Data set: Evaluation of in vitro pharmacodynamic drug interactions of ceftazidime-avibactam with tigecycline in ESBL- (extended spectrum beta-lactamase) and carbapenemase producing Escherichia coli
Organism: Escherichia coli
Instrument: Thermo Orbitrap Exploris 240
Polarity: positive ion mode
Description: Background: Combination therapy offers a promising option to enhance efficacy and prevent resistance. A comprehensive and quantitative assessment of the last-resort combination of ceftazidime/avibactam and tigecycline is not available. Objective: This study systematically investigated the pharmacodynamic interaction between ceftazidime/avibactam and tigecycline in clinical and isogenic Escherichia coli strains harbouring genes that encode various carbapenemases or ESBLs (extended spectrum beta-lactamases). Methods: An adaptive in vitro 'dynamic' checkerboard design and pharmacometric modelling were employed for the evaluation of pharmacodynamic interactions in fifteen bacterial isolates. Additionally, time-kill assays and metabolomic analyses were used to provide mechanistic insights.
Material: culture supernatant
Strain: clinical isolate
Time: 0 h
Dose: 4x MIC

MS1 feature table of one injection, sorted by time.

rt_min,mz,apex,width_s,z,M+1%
8.37,384.7636,6.3e5,6,-,-
8.37,584.7312,5.7e5,6,-,-
8.37,578.6964,5.7e5,6,-,-
8.38,324.8079,1.0e6,6,-,-
8.38,450.7539,1.0e6,6,-,-
8.38,256.8206,1.0e6,7,-,-
8.38,518.7411,9.5e5,6,-,-
8.38,322.8108,8.7e5,6,-,-
8.38,440.7251,8.1e5,6,-,-
8.38,382.7665,8.0e5,6,-,-
8.38,316.7761,7.6e5,7,-,-
8.38,312.7821,7.5e5,7,-,-
8.38,254.8235,6.8e5,7,-,-
8.38,448.7567,6.5e5,6,-,-
8.38,576.6995,6.4e5,6,-,-
8.38,326.8049,5.9e5,7,-,-
8.38,510.7093,5.7e5,6,-,-
8.40,430.6963,1.1e6,6,-,-
8.40,314.7791,1.1e6,7,-,-
8.40,432.6934,1.1e6,6,-,-
8.40,198.8620,9.7e5,7,-,-
8.40,196.8649,9.4e5,7,-,-
8.40,442.7221,7.0e5,7,-,-
8.40,252.1317,6.0e5,6,-,-
8.40,490.6518,5.9e5,6,-,-
8.40,434.6904,5.7e5,6,-,-
8.41,82.9447,6.7e6,6,-,-
8.41,86.0963,4.0e6,11,-,-
8.43,118.0861,5.2e6,13,-,-
8.43,166.0860,4.1e6,7,-,-
8.44,230.1497,3.6e6,13,1,10
8.46,435.2711,8.3e5,10,1,24
8.46,242.1497,8.2e5,12,1,15
8.46,321.0562,6.9e5,6,-,-
8.47,313.1245,1.5e6,7,1,12
8.47,164.9203,1.5e6,16,-,-
8.47,291.0926,7.4e5,7,1,11
8.47,247.1083,6.5e5,5,-,-
8.49,263.0977,3.6e6,6,1,9
8.49,331.0850,1.2e6,5,1,12
8.49,297.1894,8.2e5,7,1,12
8.49,142.9384,7.8e5,17,-,-
8.51,118.0861,6.7e6,5,-,-
8.51,86.0963,6.1e6,4,-,-
8.51,166.0861,5.4e6,5,-,-
8.51,72.0807,4.5e6,5,-,-
8.51,242.1861,8.1e5,69,-,-
8.51,320.1190,7.8e5,13,1,16
8.51,401.1769,6.9e5,8,1,17
8.51,261.0456,6.8e5,5,-,-
8.52,150.0582,3.7e6,11,-,-
8.54,86.0963,6.0e6,4,-,-
8.54,379.1950,2.1e6,6,1,16
8.54,242.9851,1.2e6,8,-,-
8.54,219.0715,8.6e5,5,-,-
8.55,276.1551,3.2e6,7,1,12
8.57,298.1371,3.0e6,9,1,11
8.57,221.0031,1.4e6,8,1,7
8.57,305.1082,1.0e6,6,1,11
8.57,173.1283,1.0e6,6,-,-
8.57,194.1022,9.3e5,7,-,-
8.57,403.1756,8.9e5,7,1,19
8.57,489.2551,8.9e5,8,1,25
8.57,351.1661,8.2e5,6,1,19
8.57,400.2077,8.0e5,5,1,17
8.57,132.9871,7.5e5,9,-,-
8.58,228.1705,7.7e5,26,-,-
8.60,386.1920,7.2e5,8,1,16
8.60,287.1033,6.9e5,5,-,-
8.61,317.1816,6.3e5,8,-,-
8.63,72.0806,6.3e6,9,-,-
8.63,289.0905,1.3e6,11,-,-
8.63,241.1157,1.2e6,6,-,-
8.63,268.1267,1.2e6,6,1,8
8.63,458.3333,1.1e6,9,1,29
8.63,325.1479,6.8e5,6,-,-
8.63,269.1489,6.8e5,19,-,-
8.63,610.3186,6.3e5,15,1,29
8.63,436.1799,6.3e5,10,1,23
8.64,295.1285,7.0e6,6,1,15
8.64,166.0861,6.3e6,11,-,-
8.64,150.0582,4.2e6,11,1,7
8.64,120.0806,1.7e6,33,-,-
8.64,317.1105,1.2e6,6,-,-
8.64,703.3374,7.6e5,8,1,33
8.67,277.1179,6.1e5,6,-,-
8.67,227.6548,5.8e5,22,-,-
8.71,132.0654,4.0e6,4,-,-
8.72,401.2869,4.4e6,12,1,18
8.72,269.1679,1.6e6,9,-,-
8.72,269.1508,1.2e6,17,-,-
8.72,460.3125,1.0e6,48,1,26
8.72,445.2291,7.9e5,18,1,28
8.72,559.2957,6.4e5,8,1,25
8.74,459.2558,1.0e6,16,1,21
8.74,284.1296,6.6e5,11,-,-
8.75,237.0902,4.9e6,9,1,12
8.75,115.0865,6.4e5,35,-,-
8.77,166.0861,6.8e6,17,1,11
8.77,391.2367,7.1e5,10,1,30
8.77,223.1552,6.6e5,11,-,-
8.77,110.0704,6.5e5,14,-,-
8.77,499.2508,5.8e5,7,1,26
8.77,104.0527,5.7e5,32,-,-
8.78,270.1578,2.7e6,10,1,9
8.80,332.1814,2.3e6,6,1,17
8.80,364.1614,1.9e6,9,1,22
8.80,276.1373,1.6e6,12,1,16
8.80,354.1633,1.2e6,6,1,18
8.81,72.0806,6.9e6,17,1,5
8.81,70.0650,6.4e6,12,-,-
8.81,268.1267,1.0e6,6,-,-
8.81,241.1157,1.0e6,6,-,-
8.81,226.1549,9.2e5,40,-,-
8.81,346.1969,9.1e5,8,1,27
8.83,260.1604,3.1e6,6,1,9
8.83,366.1633,2.8e6,5,1,17
8.83,201.1233,1.7e6,9,1,12
8.83,216.1341,9.4e5,10,-,-
8.83,282.1422,9.1e5,6,-,-
8.83,269.1724,9.0e5,12,-,-
8.83,424.2077,7.4e5,6,-,-
8.83,145.0970,7.2e5,7,-,-
8.83,232.1736,6.0e5,35,-,-
8.85,415.1621,2.0e6,11,1,23
8.85,86.0599,1.1e6,9,-,-
8.86,393.1801,4.0e6,10,1,16
8.86,275.2075,3.8e6,40,1,15
8.86,269.1106,2.1e6,6,1,9
8.86,197.0895,1.9e6,6,1,6
8.86,192.0865,1.3e6,6,-,-
8.86,431.2498,8.3e5,13,1,22
8.86,233.1495,7.2e5,34,-,-
8.88,285.1667,1.2e6,7,-,-
8.88,289.1868,9.9e5,14,-,-
8.89,414.1981,4.3e6,8,1,17
8.89,281.1129,1.2e6,9,-,-
8.89,272.1603,9.1e5,10,-,-
8.89,245.1376,7.4e5,6,-,-
8.89,423.2712,7.2e5,11,-,-
8.89,558.2874,6.8e5,11,-,-
8.89,541.3450,6.7e5,11,1,34
8.89,94.0620,6.6e5,10,-,-
8.91,227.1001,4.7e6,6,1,8
8.91,159.1127,2.1e6,8,1,7
8.91,339.1660,1.6e6,15,1,16
8.91,182.0810,1.4e6,16,-,-
8.91,410.1919,1.1e6,6,1,24
8.91,317.1816,1.0e6,9,-,-
8.91,370.1581,5.8e5,13,-,-
8.94,489.2551,3.5e6,6,1,26
8.94,559.3807,2.8e6,10,1,31
8.94,511.2369,1.5e6,5,-,-
8.94,261.1535,7.9e5,6,-,-
8.94,261.1514,5.9e5,3,-,-
8.95,332.1813,2.0e6,6,1,14
8.95,354.1632,1.3e6,5,-,-
8.95,250.1444,1.0e6,13,-,-
8.95,465.2067,8.3e5,11,-,-
8.95,299.1001,6.6e5,11,-,-
8.97,217.1545,8.6e5,34,-,-
8.98,251.1407,4.0e6,12,-,-
8.98,122.0620,3.9e6,4,-,-
8.98,122.0989,3.8e6,6,-,-
8.98,488.2863,3.0e6,15,1,28
8.98,384.1742,1.7e6,24,-,-
8.98,176.0916,1.3e6,14,-,-
8.98,122.0690,8.8e5,12,-,-
8.98,426.2457,6.9e5,15,-,-
9.00,381.2470,6.6e6,10,1,21
9.00,424.2074,2.4e6,5,1,18
9.00,348.1762,1.6e6,12,-,-
9.00,393.2493,1.4e6,11,-,-
9.00,519.2289,1.3e6,5,-,-
9.00,261.0901,1.0e6,13,-,-
9.00,603.2546,6.3e5,9,-,-
9.01,74.0599,6.8e6,5,-,-
9.01,87.0439,1.4e6,13,-,-
9.01,228.4182,1.3e6,13,-,-
9.01,148.0602,1.0e6,6,-,-
9.01,291.0972,8.8e5,7,-,-
9.03,123.0779,6.2e6,11,-,-
9.03,477.2549,7.8e5,7,-,-
9.05,521.2811,5.8e6,5,1,20
9.05,543.2628,1.6e6,5,1,17
9.05,575.3023,1.5e6,6,-,-
9.05,228.4166,1.5e6,11,-,-
9.05,305.1081,1.1e6,7,-,-
9.05,246.1446,1.1e6,7,-,-
9.05,360.2621,9.4e5,13,-,-
9.05,622.3285,9.3e5,6,-,-
9.05,105.0676,6.8e5,13,-,-
9.06,122.0990,4.4e6,5,-,-
9.06,443.2243,2.0e6,11,-,-
9.06,334.1394,1.9e6,9,1,27
9.06,373.2806,1.4e6,32,1,27
9.06,490.2584,9.2e5,4,-,-
9.06,442.2291,8.7e5,9,-,-
9.08,253.1181,5.5e6,6,-,-
9.08,336.1914,2.1e6,6,1,26
9.08,386.1918,2.0e6,6,-,-
9.08,330.1054,6.5e5,5,-,-
9.08,502.2499,6.1e5,6,-,-
9.09,337.1479,2.5e6,15,-,-
9.09,421.2554,1.4e6,7,-,-
9.09,531.2764,1.2e6,6,-,-
9.09,596.3028,1.2e6,10,-,-
9.09,381.1741,8.5e5,10,-,-
9.09,70.0637,7.8e5,7,-,-
9.09,176.1028,7.7e5,15,-,-
9.09,164.0293,6.8e5,10,-,-
9.09,199.1075,5.8e5,12,-,-
9.11,244.1290,2.0e6,6,1,10
9.11,308.1237,1.9e6,10,-,-
9.11,473.2350,1.3e6,10,-,-
9.11,367.1584,1.0e6,13,-,-
9.11,556.2716,7.8e5,10,-,-
9.11,539.2814,7.5e5,9,-,-
9.11,218.1151,6.7e5,7,-,-
9.12,84.0442,1.0e6,7,-,-
9.12,184.0715,9.2e5,8,-,-
9.12,712.3605,6.2e5,7,-,-
9.14,70.0650,6.0e6,13,-,-
9.14,132.0653,3.9e6,4,-,-
9.14,414.1979,1.9e6,9,1,24
9.14,505.2319,1.3e6,13,-,-
9.15,122.0844,4.2e6,19,-,-
9.15,301.1502,2.4e6,9,1,15
9.15,122.0860,2.0e6,9,-,-
9.15,217.1291,1.8e6,12,-,-
9.15,189.0868,7.7e5,12,-,-
9.15,148.0774,7.1e5,19,-,-
9.17,424.2074,1.8e6,6,1,26
9.17,283.1397,1.7e6,10,-,-
9.18,368.2288,2.4e6,13,1,21
9.18,332.1812,2.1e6,6,1,19
9.18,359.1921,1.4e6,14,1,16
9.18,306.1656,1.1e6,11,-,-
9.18,261.1381,9.7e5,6,-,-
9.18,159.0762,6.6e5,11,-,-
9.20,72.0806,3.9e6,20,-,-
9.20,283.1272,3.6e6,8,-,-
9.20,134.0810,2.1e6,8,-,-
9.20,86.0599,1.2e6,11,-,-
9.20,262.1412,7.5e5,6,-,-
9.21,521.2811,3.3e6,5,1,26
9.21,287.1033,1.3e6,16,-,-
9.21,626.3054,8.5e5,5,-,-
9.21,148.0603,7.8e5,6,-,-
9.21,98.0599,5.9e5,19,-,-
9.23,237.0901,1.8e6,10,-,-
9.23,201.1232,7.0e5,12,-,-
9.25,70.0650,6.0e6,6,-,-
9.25,475.2393,3.2e6,13,1,26
9.25,322.1427,3.2e6,14,1,11
9.25,133.0316,1.1e6,87,-,-
9.25,428.2137,5.9e5,13,-,-
9.26,283.1286,4.3e6,5,1,16
9.26,357.1765,3.3e6,14,1,16
9.26,589.3658,2.7e6,12,1,32
9.26,318.1656,1.7e6,16,-,-
9.26,474.2554,6.1e5,7,-,-
9.28,102.0549,5.2e6,7,-,-
9.28,117.0738,2.3e6,113,-,-
9.28,334.1394,2.0e6,7,-,-
9.28,487.2504,1.2e6,11,1,24
9.28,349.1503,1.2e6,8,1,18
9.28,271.1511,7.4e5,7,-,-
9.28,232.1735,6.7e5,110,-,-
9.29,502.3342,4.6e6,10,1,28
9.29,150.0582,3.8e6,4,-,-
9.29,239.1025,2.3e6,7,1,12
9.29,146.0810,1.1e6,21,-,-
9.29,345.1877,8.9e5,9,1,18
9.31,74.0599,5.7e6,5,-,-
9.31,403.1755,2.6e6,7,1,15
9.31,287.1169,7.5e5,8,-,-
9.31,455.2244,7.4e5,9,-,-
9.31,398.2395,7.3e5,17,1,26
9.34,386.1918,1.6e6,11,1,21
9.34,222.0758,5.7e5,6,-,-
9.36,74.0599,4.6e6,6,-,-
9.36,388.1510,3.2e6,14,1,15
9.36,269.1103,8.4e5,5,-,-
9.37,182.0922,4.7e6,13,1,11
9.37,150.0581,4.0e6,8,-,-
9.37,388.2745,2.8e6,11,1,11
9.37,444.3176,1.6e6,9,1,30
9.37,183.1126,1.3e6,6,-,-
9.37,383.2034,1.1e6,12,1,24
9.37,724.3725,9.3e5,9,1,46
9.37,581.2954,7.8e5,7,1,42
9.40,199.1075,1.7e6,10,1,11
9.40,685.3501,6.3e5,9,-,-
9.42,249.0980,1.5e6,8,1,17
9.42,289.0904,9.0e5,9,-,-
9.42,74.0235,7.8e5,7,-,-
9.42,482.2353,6.1e5,8,-,-
9.42,421.1749,5.8e5,11,-,-
9.43,386.2031,1.6e6,10,1,21
9.43,303.1448,1.0e6,10,-,-
9.43,408.1851,6.3e5,8,-,-
9.45,74.0599,3.9e6,18,-,-
9.45,265.1293,2.7e6,10,1,15
9.45,168.0489,1.1e6,13,-,-
9.45,188.0350,1.0e6,13,-,-
9.46,393.2493,3.8e6,10,1,24
9.46,149.0265,1.5e6,14,-,-
9.46,167.0564,1.5e6,13,1,15
9.46,75.0262,1.1e6,13,-,-
9.46,487.2030,1.0e6,5,1,22
9.46,287.1479,9.2e5,8,-,-
9.46,456.3177,8.5e5,18,1,27
9.48,72.0806,4.2e6,10,-,-
9.48,467.2607,1.8e6,7,1,19
9.48,332.3308,1.3e6,151,-,-
9.48,325.1503,8.6e5,16,-,-
9.48,198.1235,6.8e5,13,-,-
9.48,538.2137,5.8e5,8,1,27
9.49,279.1449,4.8e6,11,1,13
9.49,304.1500,1.6e6,9,1,15
9.49,811.3930,6.4e5,9,-,-
9.51,345.1766,2.9e6,9,1,15
9.51,431.2134,1.8e6,16,-,-
9.51,183.1126,1.0e6,4,-,-
9.51,487.2396,8.1e5,11,-,-
9.51,476.2822,7.6e5,10,-,-
9.53,74.0235,9.8e5,9,-,-
9.54,440.2249,1.7e6,8,1,20
9.54,368.1927,1.1e6,7,1,19
9.54,269.1106,7.3e5,5,-,-
9.54,222.0760,6.2e5,6,-,-
9.54,375.1694,6.1e5,8,1,21
9.56,261.0902,5.2e6,6,1,11
9.57,86.0963,5.9e6,6,-,-
9.57,301.0825,1.1e6,12,-,-
9.59,449.2140,3.3e6,6,1,23
9.59,558.2875,2.9e6,9,1,25
9.59,495.2557,1.0e6,12,1,26
9.59,487.2029,9.2e5,9,1,22
9.59,642.3082,8.7e5,9,1,37
9.59,315.1772,6.5e5,8,-,-
9.60,244.1290,4.4e6,12,1,10
9.60,465.2010,3.8e6,10,1,19
9.60,373.2555,2.4e6,12,1,21
9.60,189.1232,2.1e6,46,1,13
9.60,180.0865,1.9e6,6,-,-
9.60,302.1820,1.7e6,9,1,16
9.60,506.2967,1.1e6,19,1,37
9.60,652.2926,8.3e5,8,1,36
9.60,459.2447,8.3e5,12,1,26
9.60,303.1296,6.8e5,10,-,-
9.60,315.0676,5.8e5,7,-,-
9.62,150.0581,4.1e6,5,-,-
9.62,362.1920,1.1e6,11,1,20
9.63,166.0861,6.7e6,33,-,-
9.63,72.0806,6.0e6,5,-,-
9.63,543.2766,9.7e5,11,-,-
9.65,736.3612,2.7e6,16,1,40
9.65,721.3140,6.9e5,11,1,39
9.66,350.1378,6.7e5,13,-,-
9.68,239.1025,2.2e6,7,1,13
9.68,355.1973,2.2e6,12,1,18
9.68,265.0851,1.6e6,8,-,-
9.68,488.2346,1.2e6,7,1,24
9.69,289.1503,8.1e5,15,1,16
9.69,104.0527,6.8e5,20,-,-
9.69,450.1867,6.5e5,7,-,-
9.71,86.0963,5.8e6,10,-,-
9.71,150.0581,4.2e6,20,-,-
9.71,120.0806,1.7e6,73,-,-
9.71,656.3239,7.9e5,12,1,24
9.71,227.1389,6.0e5,22,-,-
9.72,72.0806,6.6e6,32,1,4
9.72,244.1654,1.7e6,15,1,16
9.72,193.6325,1.2e6,5,-,-
9.72,416.2137,1.2e6,8,1,27
9.72,416.2864,6.4e5,13,-,-
9.74,318.1656,3.6e6,12,1,13
9.74,575.3028,7.1e5,6,-,-
9.75,340.1870,2.1e6,9,1,19
9.75,259.1420,1.0e6,7,-,-
9.75,241.1182,9.9e5,8,-,-
9.75,501.3137,8.2e5,11,-,-
9.75,384.1763,5.9e5,7,-,-
9.77,511.2505,3.7e6,31,-,-
9.77,328.1977,1.9e6,8,1,18
9.77,203.1137,1.7e6,7,-,-
9.77,267.1086,1.4e6,7,1,12
9.77,430.1928,7.3e5,7,1,21
9.77,342.1657,7.0e5,34,-,-
9.77,560.3033,6.5e5,5,-,-
9.79,553.8007,1.9e6,24,2,61
9.79,331.1722,1.6e6,6,1,14
9.79,192.0865,1.5e6,18,-,-
9.79,206.1022,1.4e6,7,-,-
9.79,269.1507,1.1e6,14,-,-
9.79,387.2548,8.3e5,6,-,-
9.79,301.1503,6.1e5,10,-,-
9.80,357.1878,2.5e6,6,1,14
